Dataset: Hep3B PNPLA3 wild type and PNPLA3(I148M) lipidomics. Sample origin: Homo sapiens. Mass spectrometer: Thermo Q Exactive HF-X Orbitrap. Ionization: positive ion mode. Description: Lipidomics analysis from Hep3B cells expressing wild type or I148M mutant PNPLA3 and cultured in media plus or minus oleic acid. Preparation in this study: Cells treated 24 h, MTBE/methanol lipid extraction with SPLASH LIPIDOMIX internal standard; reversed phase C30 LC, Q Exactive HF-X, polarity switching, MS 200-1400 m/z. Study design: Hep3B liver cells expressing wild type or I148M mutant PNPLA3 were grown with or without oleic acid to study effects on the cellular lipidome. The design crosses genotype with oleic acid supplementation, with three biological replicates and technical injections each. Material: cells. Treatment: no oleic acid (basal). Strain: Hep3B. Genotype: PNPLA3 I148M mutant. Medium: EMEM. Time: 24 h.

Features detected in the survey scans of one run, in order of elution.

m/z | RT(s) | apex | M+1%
214.4631 | 551 | 5.3e5 | -
791.5275 | 552 | 5.3e5 | -
822.5671 | 552 | 5.1e5 | -
750.5633 | 554 | 2.4e6 | 43
800.5789 | 554 | 1.1e6 | 50
824.5802 | 555 | 1.4e6 | 55
826.5348 | 556 | 2.4e6 | -
663.6397 | 556 | 5.6e5 | -
683.6084 | 557 | 2.2e6 | -
1010.6623 | 557 | 1.1e6 | 63
659.5130 | 557 | 9.5e5 | 32
634.4801 | 557 | 6.4e5 | -
840.5733 | 559 | 1.1e6 | 55
387.2893 | 559 | 5.0e5 | -
707.5314 | 562 | 3.6e6 | -
827.5372 | 562 | 1.2e6 | -
784.4867 | 562 | 9.7e5 | 40
214.4597 | 562 | 6.1e5 | -
883.5325 | 563 | 4.3e6 | 52
905.5152 | 563 | 1.8e6 | 50
790.5567 | 563 | 1.6e6 | 45
337.2734 | 563 | 1.1e6 | 22
812.5224 | 564 | 1.5e6 | 48
724.4916 | 564 | 1.0e6 | 53
621.4870 | 564 | 8.2e5 | 43
742.4782 | 565 | 1.4e6 | -
874.5571 | 566 | 1.3e6 | 47
698.5566 | 566 | 5.1e5 | 35
880.5849 | 567 | 1.9e6 | 62
704.4493 | 567 | 1.2e6 | 50
699.0887 | 567 | 8.8e5 | -
710.0208 | 567 | 7.1e5 | 53
816.5746 | 567 | 6.2e5 | 57
662.4752 | 568 | 1.8e6 | 39
814.5311 | 568 | 7.7e5 | -
926.5748 | 568 | 4.4e6 | 58
649.5185 | 568 | 3.2e6 | 45
909.5481 | 568 | 1.6e6 | 51
795.5525 | 568 | 8.7e5 | 50
931.5300 | 568 | 7.7e5 | 49
